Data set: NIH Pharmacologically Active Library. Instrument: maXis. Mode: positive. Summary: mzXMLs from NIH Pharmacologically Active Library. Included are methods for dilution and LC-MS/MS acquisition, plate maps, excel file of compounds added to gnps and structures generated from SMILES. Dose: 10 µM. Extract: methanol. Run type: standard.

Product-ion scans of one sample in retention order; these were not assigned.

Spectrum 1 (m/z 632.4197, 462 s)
dominant, over 50%: 121.0657	163.1131	174.9919	180.0942	211.0923	216.1334	217.1235	225.0404	227.0233	227.1103	233.1640	234.1565	359.1508	432.3986	572.3833	572.4085	573.3937	630.7804

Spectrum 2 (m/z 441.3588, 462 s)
dominant, over 50%: 109.0654	153.0531	181.0463	352.6766	353.6762	441.3558 | major, 15 to 50%: 48.9454	91.0612	116.9686	166.8043	209.0154	229.1334	249.1441	327.2326	345.1677	353.1848	354.1816	403.1974

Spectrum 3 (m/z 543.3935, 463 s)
dominant, over 50%: 543.3893 | major, 15 to 50%: 105.0759	135.0078	150.0970	150.9003	184.9003	187.1084	197.0796	200.2580	264.1218	271.0564	388.2479	391.1238	434.2440	488.2971	495.3239	538.5944	541.3879

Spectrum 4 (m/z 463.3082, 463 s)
dominant, over 50%: 351.1784	352.1815 | major, 15 to 50%: 92.8860	156.0660	210.0844	219.9216	226.9425	251.0769	264.1704	328.8333	337.4171	344.1739	346.9450	350.2028	408.2449	427.3808	431.3482	451.1684

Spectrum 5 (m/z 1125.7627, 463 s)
dominant, over 50%: 463.3011 | major, 15 to 50%: 464.3042	465.3102	685.4337 | minor, 4 to 15%: 351.1809	466.3188	686.4421 | trace, up to 4%: 167.0384	353.1925	455.3209

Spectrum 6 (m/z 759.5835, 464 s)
dominant, over 50%: 535.3271	647.4516 | major, 15 to 50%: 94.0653	100.0763	311.0701	373.0272	423.2321	495.2647	496.1750	513.6159	517.3040	536.3267	551.3193	589.3628	607.3827	648.4483	758.0069 | minor, 4 to 15%: 216.1686

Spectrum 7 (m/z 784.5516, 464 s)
dominant, over 50%: 122.0964 | major, 15 to 50%: 124.0869 | minor, 4 to 15%: 107.0722	123.0958	123.9893	383.1382	439.2001	495.2621	496.2616	543.4648	551.3246	551.3953	552.3331	607.4002	609.4202	663.4717	685.4457	781.5155

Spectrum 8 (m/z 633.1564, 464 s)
dominant, over 50%: 633.1545 | major, 15 to 50%: 223.0941	224.0553	631.4045	631.4427 | minor, 4 to 15%: 104.1395	149.0431	161.1365	172.1104	209.0845	220.1315	281.0528	288.0089	344.2256	350.8597	385.9456	439.2337	590.3653

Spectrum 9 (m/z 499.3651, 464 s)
dominant, over 50%: 499.3584 | major, 15 to 50%: 89.9479	135.1212	153.0153	160.9774	161.0506	223.0993	241.1050	317.2045	369.1903	391.2104	429.3086	441.2925	497.3622 | minor, 4 to 15%: 195.0592	195.0951	347.2169	427.3520

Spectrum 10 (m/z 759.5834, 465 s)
dominant, over 50%: 759.5747 | major, 15 to 50%: 535.3230	647.4493 | minor, 4 to 15%: 94.0652	158.9586	305.1050	430.7782	495.2651	549.6677	551.3192	588.3535	603.8713	607.3987	648.4539	648.4718	728.4667	757.4731	757.5146

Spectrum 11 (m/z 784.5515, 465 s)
dominant, over 50%: 122.0965 | major, 15 to 50%: 123.0949	124.0869 | minor, 4 to 15%: 107.0720	122.0621	125.0892	206.0623	344.0670	439.2039	440.2125	493.3243	495.2558	497.2916	551.3347	608.3835	663.4532	664.4457	686.4409

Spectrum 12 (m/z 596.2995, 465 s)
dominant, over 50%: 497.2880	498.2744 | major, 15 to 50%: 47.9329	112.9992	137.9913	184.8855	219.1815	238.1126	253.0615	277.1262	351.2068	427.7844	484.2861	498.3027	549.8217	570.8141	592.4130	593.3889

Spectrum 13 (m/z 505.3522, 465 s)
dominant, over 50%: 93.0761	171.0989	300.0351	308.1296	391.2463	395.1535	489.1161	502.4997	503.3332 | major, 15 to 50%: 234.0373	279.0778	304.8776	319.1396	342.2935	391.2188	392.2784	417.8275	480.1951

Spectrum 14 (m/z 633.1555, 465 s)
dominant, over 50%: 248.1281	266.1360	293.1712 | major, 15 to 50%: 121.0681	151.0986	204.1497	205.1263	215.0815	264.1544	307.1476	374.3086	436.0820	460.2738	477.3079	477.3985	572.3770	630.3663	631.4375

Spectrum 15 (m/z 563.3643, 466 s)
dominant, over 50%: 563.3620 | major, 15 to 50%: 133.0678	151.0790	177.0847	179.1288	184.9017	237.0736	256.1102	282.2655	282.2922	295.1631	319.1218	361.1720	367.0967	503.3272	558.7293	561.3572	561.4010

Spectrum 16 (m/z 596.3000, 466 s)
dominant, over 50%: 116.1030	132.9371	171.0678	210.1078	229.0917	239.1807	309.1254	310.3163	327.3376	372.2939	373.2084	403.8979	441.2179	497.2645	508.4829	537.3374	591.1509	593.3682

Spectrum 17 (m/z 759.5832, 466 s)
dominant, over 50%: 94.0658	588.3234	647.4459	648.4417 | major, 15 to 50%: 258.9947	320.8345	331.9957	405.1785	423.1961	424.1996	476.2449	518.2233	535.3275	591.3127	700.4670	703.4337	757.0226	757.4650

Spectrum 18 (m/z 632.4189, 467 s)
dominant, over 50%: 491.3330 | major, 15 to 50%: 137.0555	142.8902	145.1665	161.1317	171.8601	181.0386	197.8939	205.1213	248.1268	250.1321	251.1179	267.0795	285.1723	293.1673	312.1562	377.2025	570.4058

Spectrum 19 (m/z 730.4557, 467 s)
dominant, over 50%: 686.4387 | major, 15 to 50%: 685.4318	687.4398	728.4871	730.4474 | minor, 4 to 15%: 227.1347	254.1545	260.1678	300.1665	318.1655	346.1627	448.2062	554.3477	670.4139	670.4548	672.4498	688.4488	727.4860

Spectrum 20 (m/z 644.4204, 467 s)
dominant, over 50%: 262.1447	274.1440	320.1487	472.2713	584.3837	586.4033	642.4179	644.4134 | major, 15 to 50%: 131.1623	207.1392	234.1499	280.1549	291.1184	474.2829	534.2849	585.3853	586.3937	587.4290

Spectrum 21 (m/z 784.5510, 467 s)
dominant, over 50%: 122.0956 | major, 15 to 50%: 107.0742	123.0945	124.0876	495.2653	551.3172	607.3835 | minor, 4 to 15%: 63.0311	106.8873	117.0851	165.0996	226.9458	265.9627	307.1165	345.9120	559.2804	608.3867	723.6781

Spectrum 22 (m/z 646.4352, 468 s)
dominant, over 50%: 234.1514	644.4146	646.4287 | major, 15 to 50%: 207.1371	216.0969	241.1071	247.1695	262.1420	302.1319	320.1333	320.1577	362.1529	472.2668	475.2955	535.2905	584.4049	587.3947	589.3602

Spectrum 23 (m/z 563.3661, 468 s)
dominant, over 50%: 151.0781	563.3695 | major, 15 to 50%: 179.0674	192.2208	197.0827	198.0801	236.1221	239.0947	279.0782	282.2738	391.2068	392.2045	448.2608	451.2295	478.4181	503.3333	560.3873	561.3943

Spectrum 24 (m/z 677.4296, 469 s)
dominant, over 50%: 439.1980 | major, 15 to 50%: 161.0914	187.0789	268.8661	362.2551	383.1423	438.8134	440.2338	467.3040	495.2505	496.2646	505.2765	551.3255	565.3029	607.3864	617.4003	674.4622	675.0154

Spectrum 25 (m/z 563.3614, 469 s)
dominant, over 50%: 151.0770	179.0712	197.0814	560.3885	561.3990	563.3598 | major, 15 to 50%: 133.0663	134.0705	152.0778	161.0592	163.1113	236.1265	391.2090	448.2682	451.2367	503.3352	504.3342 | minor, 4 to 15%: 449.2710

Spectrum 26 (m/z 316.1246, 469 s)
dominant, over 50%: 154.0173	260.0586	262.0576	300.2311	316.1259 | major, 15 to 50%: 107.0508	115.0569	134.0689	141.0338	156.0199	181.0819	194.0994	208.1080	260.0902	275.1097	285.0185	301.2354	307.8048

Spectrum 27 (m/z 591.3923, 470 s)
dominant, over 50%: 479.2619	591.3868 | major, 15 to 50%: 462.2611	589.4296 | minor, 4 to 15%: 155.0637	162.9588	184.8930	201.0653	349.1446	352.8623	367.1382	405.1935	457.6829	461.2364	461.2590	525.7869	535.3546	582.8285

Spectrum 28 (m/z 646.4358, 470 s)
dominant, over 50%: 584.3960	644.4177	646.4313 | major, 15 to 50%: 176.1440	177.0929	189.1320	205.0830	223.0965	228.1350	232.1266	234.1530	262.1507	278.1400	376.2020	472.2620	535.3472	586.3862	587.4149

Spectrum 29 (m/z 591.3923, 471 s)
dominant, over 50%: 479.2640	591.3878 | major, 15 to 50%: 480.2569 | minor, 4 to 15%: 137.0908	187.0874	228.0842	367.1895	382.1714	395.2775	481.2549	481.2853	492.5969	496.4431	517.3023	524.3548	535.3444	545.3572	588.5336

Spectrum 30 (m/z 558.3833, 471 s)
dominant, over 50%: 446.2514	558.3765 | major, 15 to 50%: 181.1199	216.1019	236.1229	334.1206	390.1903	447.2599	448.2693	500.3736	503.3375 | minor, 4 to 15%: 82.9147	134.0366	163.1101	174.0698	190.0913	263.2116	386.2300

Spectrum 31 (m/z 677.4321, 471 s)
dominant, over 50%: 439.2054	495.2629	505.2798	551.3259	617.4086	677.4261 | major, 15 to 50%: 307.1042	327.0762	383.1498	384.1427	393.1522	417.2979	496.2651	552.3256	607.3906	618.3903	663.4554	675.4536

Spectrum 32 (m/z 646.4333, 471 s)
dominant, over 50%: 223.0975	646.4282 | major, 15 to 50%: 171.1080	205.0863	216.1369	224.1018	244.1310	262.1440	280.1546	362.1578	414.2583	474.2864	475.2881	477.2534	477.3094	586.4089	587.4224	644.4133

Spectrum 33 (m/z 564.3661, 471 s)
dominant, over 50%: 179.0710	197.0825	503.3333 | major, 15 to 50%: 109.1070	133.0648	135.0804	151.0728	198.0863	199.0904	237.1305	239.0870	304.0417	331.1946	391.2067	392.2286	451.2331	452.2290	561.4027

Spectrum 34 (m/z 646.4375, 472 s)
dominant, over 50%: 646.4318 | major, 15 to 50%: 189.1273	205.0849	216.1381	262.1430	280.1497	474.2776	586.4073	644.4101 | minor, 4 to 15%: 161.1301	223.0974	234.1487	284.1485	414.2608	475.2887	526.3874	534.3032	587.4079

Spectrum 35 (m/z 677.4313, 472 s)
dominant, over 50%: 439.1993	495.2648	505.2792	607.3907	617.3958 | major, 15 to 50%: 207.1040	279.0896	348.1815	383.1395	393.1484	496.2688	551.3319	565.2674	565.3102	618.4055	663.4504	674.4450	675.4428

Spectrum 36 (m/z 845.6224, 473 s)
dominant, over 50%: 279.0865	297.0981	845.6153 | major, 15 to 50%: 207.1086	233.0830	251.0947	261.0734	280.0937	298.1005	506.2776	561.3302	673.4613	785.5917	843.5518 | minor, 4 to 15%: 262.0757	417.3004	735.4681	842.6799

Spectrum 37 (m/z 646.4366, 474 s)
dominant, over 50%: 646.4274 | major, 15 to 50%: 188.1460	216.1370	235.1553	262.1416	280.1510	474.2798	526.3821	586.4120 | minor, 4 to 15%: 189.1298	233.1160	234.1532	236.1535	281.1568	283.1193	362.1520	535.3184	587.4092

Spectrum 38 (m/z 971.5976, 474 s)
dominant, over 50%: 898.5211	938.5882 | major, 15 to 50%: 301.1679	369.2032	443.2384	677.3736	678.3846	694.3593	734.4260	838.4998	881.5087	895.5281	896.4948	896.5343	939.5819	940.5679	953.5947	969.6487

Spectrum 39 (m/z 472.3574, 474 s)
dominant, over 50%: 125.0606	153.0553 | major, 15 to 50%: 135.0461	171.0645 | minor, 4 to 15%: 92.1052	96.0490	97.0365	97.0640	107.0499	120.0630	126.0660	136.0469	154.0599	155.0654	172.0698	174.8792	323.1133	360.2081

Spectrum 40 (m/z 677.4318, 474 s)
dominant, over 50%: 495.2719	551.3243	677.4303 | major, 15 to 50%: 170.0075	252.8755	280.0881	383.1465	403.2425	421.2811	422.1681	439.2019	496.2623	505.2661	545.1237	607.3956	617.3940	645.8978	675.4667

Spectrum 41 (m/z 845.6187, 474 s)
dominant, over 50%: 279.0851	845.6138 | major, 15 to 50%: 207.0991	233.0803	298.1047	303.1672	329.2347	401.1389	477.3170	478.3351	561.3676	673.4634	789.5037	842.1981	843.6544 | minor, 4 to 15%: 206.1055	437.3263	716.4899

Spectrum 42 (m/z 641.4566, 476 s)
dominant, over 50%: 477.3156 | major, 15 to 50%: 171.0710	278.1398	293.1768	302.2201	317.1856	335.1906	364.2637	365.1942	366.1891	391.2729	412.2406	417.2827	478.3177	639.3986 | minor, 4 to 15%: 174.0484	227.2008	234.1045

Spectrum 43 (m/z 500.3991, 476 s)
dominant, over 50%: 121.1054	135.1145	151.1452	161.0206	196.1089	255.1812	259.2350	286.2018	304.2041	341.1865	397.2100	397.3092	398.2658	457.3541	459.2757	482.3920	498.5951	500.4029

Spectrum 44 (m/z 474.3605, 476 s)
dominant, over 50%: 474.3551 | major, 15 to 50%: 125.0620	153.0549	171.0650	362.2272	363.2274	365.1928 | minor, 4 to 15%: 135.0437	137.0556	193.0550	245.2218	250.1056	252.0434	253.0713	291.0438	305.1730	352.6915	417.3022

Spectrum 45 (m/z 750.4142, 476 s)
dominant, over 50%: 709.3790	711.3787 | major, 15 to 50%: 693.3483	710.3794	712.3822 | minor, 4 to 15%: 387.2048	487.1892	631.4282	653.3173	694.3461	695.3534	696.3459 | trace, up to 4%: 147.1140	161.0560	408.3019	473.1501	709.5859	713.3728

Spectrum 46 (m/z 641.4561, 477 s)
dominant, over 50%: 477.3181	641.4484 | major, 15 to 50%: 145.0731	151.0743	168.0460	225.0698	237.0034	242.1120	260.1256	413.2717	467.3985	469.2997	478.3223	500.3744	529.3255	530.3227	584.3897	623.5123

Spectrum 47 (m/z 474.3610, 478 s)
dominant, over 50%: 249.0678	250.1053	362.2292 | major, 15 to 50%: 150.1387	153.0526	210.0818	250.0684	305.1298	306.1372	323.1130	360.2151	361.1908	363.2299	365.1914	417.2015	417.2524	429.2804 | minor, 4 to 15%: 121.1098

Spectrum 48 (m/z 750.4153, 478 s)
dominant, over 50%: 709.3810	710.3793 | major, 15 to 50%: 693.3433	711.3766	712.3872 | minor, 4 to 15%: 387.2027	631.4233	653.3076	694.3524	695.3450	713.3793 | trace, up to 4%: 253.0979	301.1353	521.2281	523.2339	637.3046	677.3146	696.3533

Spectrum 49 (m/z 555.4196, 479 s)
dominant, over 50%: 46.0043	124.9999	127.0891	148.1093	156.9825	223.9603	274.1129	275.0298	290.0483	433.9445	443.2898	446.2344 | major, 15 to 50%: 93.0685	164.1777	292.2878	313.1909	467.2563	491.2978

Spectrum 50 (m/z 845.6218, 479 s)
dominant, over 50%: 279.0893	297.0948	474.3545	475.3582 | major, 15 to 50%: 171.0834	251.0741	305.1316	362.2256	393.2978	413.2594	431.2000	478.3263	483.9975	532.3595	785.5536	785.6090	786.5626	788.5101

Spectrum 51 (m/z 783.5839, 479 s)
dominant, over 50%: 393.2983	413.2652 | major, 15 to 50%: 394.3011 | minor, 4 to 15%: 301.1415	391.2805	395.3036	414.2689 | trace, up to 4%: 122.0950	171.0010	189.0166	281.1690	302.1479	392.2875	415.2693	495.2695	779.4910

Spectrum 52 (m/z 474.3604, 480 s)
dominant, over 50%: 249.0672	305.1287	361.1959	362.2129	365.1874 | major, 15 to 50%: 97.0323	109.0569	153.0599	194.7929	211.0148	253.0672	269.2220	316.1321	323.0060	327.1363	363.2250	366.1916	472.3626

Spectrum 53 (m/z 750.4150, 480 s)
dominant, over 50%: 709.3792 | major, 15 to 50%: 693.3505	710.3837	711.3776	712.3816 | minor, 4 to 15%: 387.2079	521.2362	631.4167	694.3564	695.3500	713.3834 | trace, up to 4%: 147.1180	331.1450	333.0723	441.2888	653.3137	655.3047	747.5226

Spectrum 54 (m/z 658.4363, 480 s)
dominant, over 50%: 658.4281 | major, 15 to 50%: 228.1382	246.1489	274.1448	292.1545	293.1599	486.2837	598.4010 | minor, 4 to 15%: 219.1378	229.1252	247.1354	310.1622	374.1508	426.2576	434.1782	487.2933	547.3054	599.4136

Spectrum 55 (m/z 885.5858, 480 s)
dominant, over 50%: 495.2981	496.3052 | major, 15 to 50%: 413.2666	414.2753 | minor, 4 to 15%: 150.9276	169.0901	189.0113	301.1426	313.2088	430.2380	430.9607	470.7783	480.4097	488.8132	493.4112	495.1718	537.9080	565.7148

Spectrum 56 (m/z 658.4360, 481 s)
dominant, over 50%: 658.4269 | major, 15 to 50%: 228.1390	246.1489	274.1430	292.1541	486.2812	546.3012	598.4066 | minor, 4 to 15%: 201.1248	229.1410	247.1377	256.1342	293.1559	310.1669	314.1371	426.2591	487.2895	599.4073

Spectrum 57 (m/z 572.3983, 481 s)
dominant, over 50%: 248.1280	400.2451	572.3915 | major, 15 to 50%: 175.1120	202.1232	220.1346	249.1303	266.1388	288.1196	460.2647	512.3730 | minor, 4 to 15%: 174.1255	203.1257	230.1176	267.1440	348.1383	401.2471	461.2713

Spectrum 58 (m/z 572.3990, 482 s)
dominant, over 50%: 202.1212	248.1273	266.1375	400.2425	460.2654	512.3685 | major, 15 to 50%: 174.1284	175.1121	193.1228	220.1336	230.1168	249.1297	288.1183	317.1749	348.1412	401.2502	461.2662	513.3724

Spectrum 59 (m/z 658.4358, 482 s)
dominant, over 50%: 228.1380	246.1498	274.1419 | major, 15 to 50%: 150.1249	197.0730	199.1221	200.1167	225.0742	256.1282	292.1511	310.1669	374.1528	391.2808	546.2999	549.3349	572.3885	598.3984	599.4142

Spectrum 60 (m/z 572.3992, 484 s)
dominant, over 50%: 572.3906 | major, 15 to 50%: 202.1219	248.1261	266.1383	400.2422	460.2628	512.3717 | minor, 4 to 15%: 174.1262	175.1109	220.1332	230.1193	249.1278	288.1203	317.1692	348.1408	401.2467	461.2817	513.3694

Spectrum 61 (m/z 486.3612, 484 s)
dominant, over 50%: 374.2306 | major, 15 to 50%: 262.1017	375.2361	483.2892 | minor, 4 to 15%: 77.0939	84.8777	127.9858	176.1048	182.0816	202.0987	215.0931	244.0969	244.1276	263.1039	291.1146	310.0284	359.8831	484.2887

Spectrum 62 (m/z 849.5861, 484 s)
dominant, over 50%: 355.0777	391.2802	481.2837	482.2910 | major, 15 to 50%: 181.0571	280.0911	282.0581	387.3290	390.9627	393.2827	393.3082	423.1902	483.2765	489.3183	807.9650	845.5986	846.5907	847.6055

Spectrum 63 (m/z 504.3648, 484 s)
dominant, over 50%: 291.1136	347.1713 | major, 15 to 50%: 143.0114	145.0728	235.0482	236.0547	237.0612	265.1386	274.1785	292.1151	317.2400	321.1176	348.1753	361.2664	465.3041	483.3193 | minor, 4 to 15%: 69.9389	424.3907

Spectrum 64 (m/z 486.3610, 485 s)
dominant, over 50%: 374.2281	486.3539 | major, 15 to 50%: 375.2311 | minor, 4 to 15%: 262.1046	265.0623	373.1917	377.1852 | trace, up to 4%: 147.0019	147.1202	202.2206	213.1129	245.0855	263.1051	264.8731	312.1807	374.8330	388.0955	483.2891

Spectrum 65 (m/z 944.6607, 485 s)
dominant, over 50%: 486.3524 | major, 15 to 50%: 374.2273	481.2860	487.3555 | minor, 4 to 15%: 226.9565	244.1651	268.1385	301.0738	375.2296	416.8355	482.2831	483.3856	488.3653	535.2885	697.4593	699.5002	718.4508	941.6882

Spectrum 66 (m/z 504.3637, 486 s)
dominant, over 50%: 265.0661	321.1275	377.1893	502.3883 | major, 15 to 50%: 90.9759	233.1035	291.0979	291.1252	293.1321	311.1336	349.1770	373.1775	378.1809	382.2986	388.1622	439.4761	461.2694	496.7609

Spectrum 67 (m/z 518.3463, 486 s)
dominant, over 50%: 481.2794 | major, 15 to 50%: 157.0697	235.0516	291.1077	347.1766	348.1762	482.2867 | minor, 4 to 15%: 121.0966	149.0287	149.1113	193.1931	305.1210	330.9085	365.6949	382.2714	432.2626	487.3219	515.3596

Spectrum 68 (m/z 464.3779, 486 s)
dominant, over 50%: 148.1116	194.1226	204.0986 | major, 15 to 50%: 90.9759	103.0538	106.0637	149.0936	150.1021	166.1229	176.1062	184.8937	240.1234	269.2053	283.2395	293.1151	403.1860	448.2144	461.2651

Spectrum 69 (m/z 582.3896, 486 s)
dominant, over 50%: 122.0957	219.1754	305.1871	579.3871	580.3862	582.3942 | major, 15 to 50%: 124.0886	142.0563	151.0791	158.9762	163.1108	184.8938	185.1048	189.1479	213.8225	248.1214	267.1272	417.2216

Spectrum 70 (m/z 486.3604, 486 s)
dominant, over 50%: 374.2315	486.3538 | major, 15 to 50%: 176.1500	189.0371	219.1346	226.1730	253.0492	262.1050	265.0643	317.1280	321.1175	323.2635	361.7779	375.2357	449.2853	484.3688 | minor, 4 to 15%: 184.8901	443.2942

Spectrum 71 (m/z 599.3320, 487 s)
dominant, over 50%: 599.3273 | minor, 4 to 15%: 134.1146	136.1065	184.9723	226.9442	249.0693	268.3083	311.2929	341.3720	388.3037	391.2813	392.2789	596.3823 | trace, up to 4%: 325.1449	429.2805	451.2073	502.3977	583.2645

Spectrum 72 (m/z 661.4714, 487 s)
dominant, over 50%: 225.0734	661.4657 | major, 15 to 50%: 223.1396	269.1573	353.2094	383.1434	489.3206	490.3257	549.3380	550.3409	577.4465	601.4464	658.5013	659.4719 | minor, 4 to 15%: 161.0585	197.0793	335.2686	599.4327

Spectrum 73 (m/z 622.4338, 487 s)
dominant, over 50%: 111.1179	133.0794	158.9681	161.0231	165.1457	174.1245	188.1475	220.0549	257.1627	311.2958	349.1885	398.1745	446.3627	449.2178	455.3430	540.4310	619.4158	620.8763

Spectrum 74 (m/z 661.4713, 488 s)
dominant, over 50%: 207.0603	223.1407	225.0756	353.2076	377.1859	489.3124	549.3412	659.4648 | major, 15 to 50%: 161.0610	179.0708	269.1541	270.1450	333.1413	417.2759	487.3152	578.4564	599.4363	601.4407
